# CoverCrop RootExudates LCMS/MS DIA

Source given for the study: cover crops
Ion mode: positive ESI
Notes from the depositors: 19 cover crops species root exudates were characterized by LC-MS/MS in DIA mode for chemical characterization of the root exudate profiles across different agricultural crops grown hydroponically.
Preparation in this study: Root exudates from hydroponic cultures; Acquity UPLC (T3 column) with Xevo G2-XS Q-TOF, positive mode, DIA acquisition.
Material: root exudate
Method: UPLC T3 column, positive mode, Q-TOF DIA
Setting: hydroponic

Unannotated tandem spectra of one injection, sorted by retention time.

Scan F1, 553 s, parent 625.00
84.960 : 16
201.046 : 19
210.086 : 25
262.217 : 10
264.232 : 20
276.232 : 16
279.094 : 18
319.224 : 14
321.239 : 8
343.224 : 14
357.147 : 11
365.136 : 45
366.140 : 10
401.193 : 13
439.230 : 100
440.234 : 21
523.252 : 36
525.266 : 42
526.271 : 10
529.241 : 42
530.244 : 11
544.324 : 8
556.347 : 8
571.353 : 9
578.361 : 9
600.374 : 9
611.303 : 32
612.310 : 9

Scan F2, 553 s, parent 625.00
84.960 : 18
98.962 : 8
201.046 : 22
210.087 : 29
262.217 : 12
264.232 : 23
276.232 : 19
279.094 : 22
319.225 : 17
343.225 : 18
357.147 : 12
365.137 : 44
401.194 : 10
413.194 : 9
439.230 : 100
440.235 : 20
523.252 : 48
524.256 : 10
525.268 : 51
526.272 : 11
529.241 : 49
530.246 : 11
541.245 : 8
556.348 : 10
571.354 : 10
578.364 : 11
611.304 : 38
612.308 : 11

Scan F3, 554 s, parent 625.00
84.960 : 27
201.047 : 31
210.086 : 39
262.217 : 15
264.233 : 35
276.232 : 29
279.093 : 26
319.224 : 29
343.223 : 29
357.147 : 16
365.136 : 38
413.195 : 20
439.230 : 100
440.234 : 19
505.315 : 13
523.251 : 76
524.256 : 18
525.267 : 71
526.271 : 17
529.241 : 60
530.246 : 13
541.246 : 12
549.341 : 12
556.349 : 14
578.362 : 16
600.375 : 16
611.303 : 50
612.306 : 13

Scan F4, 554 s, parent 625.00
84.960 : 26
201.047 : 32
210.086 : 35
262.216 : 15
264.232 : 35
276.233 : 28
279.094 : 34
319.225 : 32
343.224 : 35
357.149 : 16
365.137 : 21
413.195 : 28
415.209 : 15
439.230 : 74
440.234 : 15
523.251 : 100
524.256 : 21
525.267 : 70
526.271 : 15
529.241 : 52
556.350 : 14
566.334 : 14
571.352 : 13
578.364 : 19
593.363 : 15
600.375 : 16
611.303 : 57
612.307 : 16

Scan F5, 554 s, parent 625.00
84.960 : 24
201.047 : 27
210.087 : 24
262.216 : 13
264.232 : 31
276.233 : 24
279.094 : 26
297.279 : 23
319.225 : 32
343.225 : 44
357.148 : 14
413.194 : 30
415.210 : 28
439.230 : 54
440.236 : 12
523.252 : 100
524.255 : 22
525.267 : 57
526.272 : 12
529.240 : 41
549.340 : 11
556.349 : 14
571.353 : 12
578.364 : 13
593.366 : 12
600.375 : 13
611.304 : 50
612.306 : 14

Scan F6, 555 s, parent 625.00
84.960 : 21
201.047 : 24
210.087 : 19
262.218 : 13
264.233 : 32
276.232 : 24
279.094 : 29
297.279 : 64
298.283 : 12
319.226 : 31
343.224 : 58
344.229 : 11
357.147 : 16
413.194 : 29
415.209 : 52
416.213 : 12
416.374 : 15
439.230 : 45
523.251 : 100
524.255 : 23
525.267 : 43
529.242 : 25
556.347 : 12
578.361 : 13
593.367 : 12
600.376 : 12
611.304 : 44
612.308 : 12

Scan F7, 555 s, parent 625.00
84.960 : 16
201.047 : 20
210.087 : 12
262.218 : 10
264.233 : 24
276.232 : 19
279.094 : 20
296.237 : 8
297.279 : 100
298.283 : 21
319.226 : 25
343.225 : 56
344.227 : 11
357.147 : 13
413.194 : 21
415.209 : 66
416.213 : 16
416.374 : 25
439.231 : 39
523.251 : 83
524.255 : 20
525.267 : 31
529.238 : 15
534.338 : 9
556.349 : 9
578.362 : 11
593.367 : 9
611.304 : 30

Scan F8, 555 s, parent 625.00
84.960 : 12
201.047 : 12
210.088 : 8
251.146 : 8
262.216 : 7
264.233 : 17
276.232 : 15
279.094 : 11
297.279 : 100
298.283 : 20
319.225 : 16
343.225 : 42
344.228 : 8
357.148 : 14
413.193 : 12
415.210 : 71
416.213 : 15
416.374 : 26
439.230 : 29
523.252 : 51
524.256 : 12
525.266 : 18
529.242 : 11
534.339 : 7
556.349 : 7
578.363 : 7
593.367 : 7
611.304 : 16

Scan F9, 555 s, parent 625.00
84.960 : 9
201.047 : 12
210.087 : 5
251.144 : 8
262.217 : 6
264.233 : 14
276.232 : 12
279.093 : 11
297.279 : 100
298.282 : 19
319.225 : 13
343.224 : 35
344.228 : 7
351.130 : 7
357.148 : 16
413.193 : 8
415.209 : 81
416.213 : 19
416.374 : 24
417.377 : 5
439.230 : 31
440.236 : 6
523.251 : 40
524.256 : 9
525.267 : 12
529.241 : 10
578.361 : 6
611.303 : 13

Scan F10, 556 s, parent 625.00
84.960 : 9
158.154 : 8
201.047 : 11
210.088 : 5
251.143 : 10
262.217 : 6
264.233 : 14
276.233 : 13
279.094 : 12
297.279 : 89
298.282 : 17
319.225 : 11
343.225 : 31
344.228 : 6
351.131 : 10
357.147 : 26
397.221 : 8
413.194 : 7
415.210 : 100
416.213 : 23
416.374 : 23
417.377 : 6
439.231 : 29
523.251 : 34
524.256 : 8
525.267 : 12
529.241 : 12
611.303 : 12

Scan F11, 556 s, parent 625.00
84.960 : 8
158.154 : 15
195.117 : 4
201.047 : 10
251.144 : 9
264.233 : 12
276.232 : 11
279.093 : 11
296.238 : 5
297.279 : 59
298.283 : 11
319.225 : 8
343.225 : 21
351.132 : 12
357.148 : 34
358.151 : 5
397.220 : 10
413.194 : 6
415.209 : 100
416.213 : 22
416.374 : 15
439.231 : 24
523.251 : 26
524.255 : 6
525.269 : 10
529.241 : 12
556.348 : 5
611.304 : 11

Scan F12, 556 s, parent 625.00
84.960 : 8
158.154 : 31
184.074 : 5
201.046 : 9
240.233 : 9
251.145 : 9
264.233 : 14
276.233 : 11
279.094 : 9
297.279 : 38
298.284 : 6
319.226 : 7
343.224 : 12
351.130 : 19
357.147 : 45
358.151 : 7
392.158 : 8
397.220 : 12
415.210 : 100
416.213 : 23
416.374 : 10
439.232 : 20
523.252 : 26
524.257 : 6
525.268 : 11
529.241 : 14
578.364 : 5
611.305 : 11

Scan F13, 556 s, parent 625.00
84.960 : 8
158.154 : 53
184.074 : 6
201.047 : 11
240.233 : 15
251.144 : 9
264.232 : 13
276.233 : 11
279.093 : 11
297.279 : 21
313.234 : 6
319.225 : 6
343.224 : 8
351.131 : 22
357.147 : 60
358.151 : 9
392.157 : 11
397.219 : 13
410.131 : 6
415.209 : 100
416.213 : 24
416.373 : 6
439.232 : 15
523.252 : 26
524.255 : 6
525.267 : 10
529.241 : 13
611.303 : 11

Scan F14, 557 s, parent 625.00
84.960 : 8
158.154 : 81
159.157 : 7
184.074 : 7
201.047 : 10
240.232 : 24
251.143 : 9
264.232 : 15
276.232 : 12
279.094 : 9
283.264 : 11
297.279 : 11
313.234 : 12
351.131 : 31
357.147 : 75
358.150 : 12
376.179 : 7
392.157 : 14
397.219 : 14
410.130 : 7
415.209 : 100
416.213 : 22
439.231 : 11
523.251 : 32
524.255 : 7
525.266 : 10
529.242 : 11
611.304 : 12

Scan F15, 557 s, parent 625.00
84.959 : 8
88.076 : 8
158.154 : 100
159.157 : 10
201.046 : 13
240.233 : 31
251.144 : 8
264.233 : 16
276.232 : 13
279.095 : 13
283.263 : 23
313.235 : 22
351.130 : 37
357.147 : 90
358.150 : 14
376.179 : 9
392.156 : 17
397.220 : 12
410.130 : 9
415.209 : 86
416.213 : 18
416.375 : 7
439.234 : 8
523.252 : 36
524.256 : 7
525.268 : 10
529.242 : 10
611.305 : 12

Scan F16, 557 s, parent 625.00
84.960 : 7
88.076 : 8
102.092 : 6
158.154 : 100
159.157 : 9
201.047 : 12
240.232 : 29
264.232 : 15
276.232 : 14
279.093 : 11
283.263 : 30
313.235 : 36
351.130 : 36
357.147 : 84
358.151 : 15
376.179 : 9
392.156 : 16
397.219 : 9
410.129 : 9
415.209 : 65
416.212 : 14
416.374 : 10
439.233 : 6
523.251 : 37
524.255 : 9
525.266 : 8
529.242 : 7
611.303 : 11

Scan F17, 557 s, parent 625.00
84.960 : 8
88.076 : 7
158.154 : 94
159.157 : 8
201.047 : 14
240.232 : 29
264.233 : 19
276.233 : 16
279.094 : 13
283.263 : 41
284.268 : 7
313.235 : 55
314.239 : 8
351.131 : 40
352.134 : 7
357.147 : 100
358.151 : 16
358.367 : 9
376.180 : 10
392.157 : 18
410.130 : 9
415.209 : 57
416.213 : 13
416.374 : 11
523.252 : 40
524.255 : 9
525.266 : 7
611.303 : 11

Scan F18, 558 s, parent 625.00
84.960 : 9
158.154 : 71
159.157 : 7
201.047 : 16
240.232 : 21
264.233 : 19
276.232 : 16
279.093 : 14
283.263 : 42
284.267 : 7
313.235 : 71
314.239 : 12
319.224 : 7
351.131 : 43
357.147 : 100
358.151 : 17
358.366 : 28
376.179 : 10
392.156 : 20
410.130 : 10
415.209 : 48
416.212 : 9
416.375 : 11
523.251 : 42
524.256 : 10
525.266 : 7
529.242 : 7
611.303 : 11

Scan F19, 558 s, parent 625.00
84.960 : 10
158.154 : 45
201.047 : 13
240.233 : 14
264.233 : 20
276.233 : 17
279.093 : 14
283.263 : 30
313.235 : 80
314.239 : 12
319.224 : 7
351.130 : 42
352.134 : 7
357.147 : 100
358.150 : 16
358.366 : 49
359.371 : 10
376.178 : 10
392.157 : 18
410.130 : 9
415.210 : 47
416.213 : 9
416.374 : 9
457.221 : 8
523.252 : 46
524.254 : 9
525.267 : 8
611.303 : 11

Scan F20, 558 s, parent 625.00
84.960 : 11
158.154 : 25
201.047 : 16
240.232 : 8
264.232 : 21
276.232 : 19
279.094 : 17
283.263 : 22
313.235 : 79
314.238 : 12
319.225 : 9
351.130 : 44
355.153 : 9
357.147 : 100
358.151 : 15
358.367 : 75
359.370 : 16
376.180 : 10
392.156 : 19
410.129 : 10
415.209 : 45
416.213 : 10
445.313 : 8
457.218 : 11
523.251 : 44
524.256 : 11
525.264 : 9
611.304 : 12

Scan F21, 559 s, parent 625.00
84.960 : 10
158.154 : 14
201.047 : 17
235.169 : 9
264.232 : 23
276.233 : 21
279.093 : 15
283.264 : 14
313.235 : 70
314.237 : 10
351.130 : 43
355.152 : 14
357.147 : 100
358.151 : 18
358.367 : 88
359.371 : 18
376.179 : 10
392.157 : 18
410.129 : 9
415.210 : 46
416.214 : 10
445.312 : 9
457.221 : 17
523.251 : 48
524.256 : 10
525.266 : 9
609.289 : 9
611.303 : 15

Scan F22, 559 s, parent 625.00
84.960 : 12
201.047 : 18
235.169 : 22
262.144 : 18
264.232 : 25
276.232 : 22
279.094 : 19
313.235 : 56
314.239 : 9
319.224 : 10
351.130 : 47
355.153 : 20
357.147 : 100
358.150 : 14
358.367 : 80
359.370 : 15
376.180 : 9
392.156 : 18
410.129 : 10
415.209 : 46
416.214 : 11
423.253 : 11
445.313 : 10
457.220 : 21
523.251 : 49
524.256 : 11
525.265 : 9
611.303 : 16

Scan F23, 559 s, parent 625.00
84.960 : 11
179.106 : 13
201.046 : 15
235.169 : 50
262.144 : 40
264.232 : 26
276.232 : 21
277.180 : 13
279.094 : 18
313.235 : 42
319.224 : 9
351.130 : 48
355.152 : 25
357.147 : 100
358.150 : 16
358.367 : 63
359.371 : 14
392.156 : 16
410.130 : 9
415.209 : 46
423.253 : 14
445.312 : 12
457.219 : 21
523.251 : 48
524.254 : 10
525.266 : 9
609.287 : 10
611.304 : 19

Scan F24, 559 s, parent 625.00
84.960 : 12
179.107 : 21
201.046 : 20
235.169 : 82
236.173 : 12
246.112 : 12
247.120 : 11
262.144 : 61
263.147 : 9
264.233 : 28
276.233 : 23
277.179 : 22
279.094 : 17
313.235 : 34
319.224 : 10
351.130 : 42
355.153 : 28
357.147 : 100
358.151 : 13
358.367 : 39
392.156 : 14
415.209 : 40
423.249 : 12
445.313 : 11
457.221 : 20
523.251 : 39
609.291 : 11
611.304 : 22

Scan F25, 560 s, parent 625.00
84.960 : 11
179.106 : 28
201.047 : 17
235.169 : 100
236.173 : 14
246.114 : 15
247.120 : 15
262.144 : 74
263.148 : 13
264.232 : 21
276.233 : 19
277.180 : 26
279.094 : 16
313.235 : 29
319.224 : 9
351.130 : 38
355.153 : 24
357.147 : 85
358.150 : 13
358.367 : 18
392.157 : 13
415.209 : 26
423.250 : 8
445.313 : 11
457.218 : 13
523.251 : 26
609.291 : 9
611.303 : 19

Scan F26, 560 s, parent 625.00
84.960 : 8
161.097 : 8
179.107 : 29
201.047 : 11
235.170 : 100
236.173 : 15
246.113 : 17
247.120 : 14
262.144 : 76
263.148 : 14
264.232 : 17
276.232 : 15
277.180 : 26
279.094 : 10
313.235 : 25
319.225 : 7
351.130 : 29
355.152 : 19
357.147 : 65
358.150 : 10
358.367 : 7
392.157 : 8
415.210 : 14
445.312 : 10
457.220 : 8
523.251 : 14
609.289 : 7
611.304 : 18

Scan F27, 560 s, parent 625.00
84.960 : 7
105.070 : 7
161.097 : 9
179.106 : 30
201.047 : 10
235.170 : 100
236.174 : 17
246.113 : 16
247.119 : 14
259.064 : 6
262.144 : 74
263.148 : 12
264.233 : 16
276.232 : 12
277.180 : 27
278.185 : 6
279.094 : 10
313.236 : 24
319.226 : 6
351.130 : 27
355.153 : 15
357.147 : 58
358.150 : 9
392.157 : 8
415.210 : 9
445.313 : 9
523.252 : 11
611.304 : 17

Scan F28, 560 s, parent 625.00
84.961 : 7
161.097 : 8
179.107 : 28
201.047 : 11
235.170 : 100
236.173 : 14
246.113 : 17
247.120 : 14
262.144 : 78
263.147 : 12
264.232 : 15
276.233 : 16
277.180 : 27
278.185 : 6
279.094 : 11
313.236 : 27
319.225 : 7
351.130 : 27
355.153 : 15
357.147 : 60
358.151 : 10
365.137 : 8
392.157 : 8
415.209 : 6
445.313 : 10
523.252 : 9
611.304 : 22
612.308 : 6

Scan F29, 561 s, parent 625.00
84.960 : 9
161.096 : 8
179.106 : 30
201.047 : 13
235.169 : 100
236.173 : 15
246.113 : 17
247.120 : 14
262.144 : 79
263.148 : 12
264.233 : 17
276.232 : 17
277.179 : 27
279.094 : 12
313.235 : 28
319.225 : 9
326.378 : 15
351.130 : 34
355.153 : 13
357.147 : 72
357.260 : 15
358.151 : 12
365.136 : 15
392.157 : 10
445.314 : 13
523.251 : 13
611.303 : 30
612.309 : 9

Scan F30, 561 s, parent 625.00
84.960 : 11
179.106 : 26
201.047 : 17
235.169 : 100
236.173 : 15
246.113 : 15
247.120 : 14
262.144 : 74
263.149 : 14
264.233 : 26
276.233 : 24
277.180 : 29
279.094 : 15
313.235 : 30
319.225 : 13
324.326 : 11
326.378 : 36
351.130 : 47
355.153 : 13
357.147 : 99
357.260 : 43
358.151 : 16
365.136 : 29
392.157 : 12
445.314 : 18
523.252 : 19
611.304 : 46
612.308 : 11
